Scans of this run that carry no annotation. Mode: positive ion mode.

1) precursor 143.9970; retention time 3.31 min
mz: [71.9524, 84.9599, 97.0078, 102.9704, 120.0237, 120.9809, 121.9661, 122.0192, 134.0124]
int: [21, 999, 88, 216, 222, 89, 90, 631, 25]

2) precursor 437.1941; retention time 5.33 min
mz: [155.8386, 189.0612, 358.0903, 417.9717, 437.1949]
int: [55, 51, 58, 64, 999]

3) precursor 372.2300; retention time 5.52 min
mz: [51.9565, 52.9480, 162.9389, 171.9418, 208.1319, 268.2636, 269.2678, 336.2515, 372.2291]
int: [57, 72, 84, 70, 130, 604, 131, 999, 81]

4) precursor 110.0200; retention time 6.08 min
mz: [67.0547, 72.9374, 77.9990, 87.0041, 90.9477, 96.0093]
int: [125, 97, 69, 999, 43, 151]

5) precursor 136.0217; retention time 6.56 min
mz: [67.0547, 72.0997, 81.0702, 93.0701, 107.0858, 111.1473, 113.0645, 117.9513, 136.0217]
int: [35, 26, 46, 55, 36, 30, 28, 27, 999]

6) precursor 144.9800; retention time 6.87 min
mz: [62.9294, 103.9555, 121.9661, 144.9821]
int: [186, 148, 999, 34]

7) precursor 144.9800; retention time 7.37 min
mz: [62.9295, 103.9555, 121.9662, 144.9821]
int: [182, 149, 999, 34]

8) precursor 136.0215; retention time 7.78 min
mz: [58.9937, 59.9744, 94.8991, 95.0602, 105.9449, 107.0856, 109.0760, 136.0215]
int: [28, 32, 68, 47, 34, 52, 43, 999]

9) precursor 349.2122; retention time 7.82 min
mz: [219.0805, 236.2528, 349.2114]
int: [60, 64, 999]

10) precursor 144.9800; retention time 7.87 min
mz: [62.9295, 103.9556, 121.9661, 144.9822]
int: [191, 144, 999, 31]

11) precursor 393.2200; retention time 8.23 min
mz: [73.9043, 81.0702, 95.0855, 154.9927, 307.1355, 309.1504, 311.1663, 327.1614, 329.1771, 329.2126, 330.1798, 347.1874, 352.1923]
int: [31, 36, 30, 32, 201, 265, 275, 178, 999, 62, 65, 401, 39]

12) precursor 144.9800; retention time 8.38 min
mz: [62.9295, 103.9555, 121.9661, 144.9822]
int: [194, 150, 999, 35]

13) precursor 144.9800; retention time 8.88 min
mz: [62.9294, 103.9555, 121.9661, 144.9821]
int: [202, 151, 999, 36]

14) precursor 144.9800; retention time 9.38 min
mz: [62.9295, 103.9555, 121.9662, 144.9821]
int: [175, 133, 999, 31]

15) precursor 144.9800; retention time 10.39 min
mz: [62.9295, 103.9556, 120.9650, 121.9661]
int: [198, 153, 70, 999]

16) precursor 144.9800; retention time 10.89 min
mz: [62.9295, 103.9555, 120.9650, 121.9662]
int: [167, 121, 65, 999]

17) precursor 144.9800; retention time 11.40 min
mz: [62.9295, 103.9556, 121.9662, 144.9823]
int: [204, 110, 999, 40]

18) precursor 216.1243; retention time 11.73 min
mz: [62.9014, 134.0717, 151.9408, 192.7699, 216.1264]
int: [51, 109, 104, 59, 999]

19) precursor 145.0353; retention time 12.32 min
mz: [62.9294, 84.9598, 97.0076, 99.0442, 103.9555, 104.0089, 121.9662, 122.0193, 140.0299]
int: [87, 92, 102, 41, 69, 33, 449, 999, 35]

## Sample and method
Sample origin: Mus musculus
Acquired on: Q Exactive
Preparation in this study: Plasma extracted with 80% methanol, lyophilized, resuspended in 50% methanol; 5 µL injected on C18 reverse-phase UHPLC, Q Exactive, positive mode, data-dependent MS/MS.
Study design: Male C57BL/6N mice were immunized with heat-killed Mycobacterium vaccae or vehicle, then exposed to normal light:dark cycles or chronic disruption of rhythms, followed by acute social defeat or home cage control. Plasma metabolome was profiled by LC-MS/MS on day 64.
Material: blood plasma
Method: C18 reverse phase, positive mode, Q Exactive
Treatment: heat-killed Mycobacterium vaccae immunization
Latitude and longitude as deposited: 40.10 N, 107.25 W
Time: day 64
Social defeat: yes
Strain: C57BL/6N
Setting: chronic disruption of rhythms
Study: ONR Primary - plasma
Keywords: GNPS, sleep, metabolomics
Accession: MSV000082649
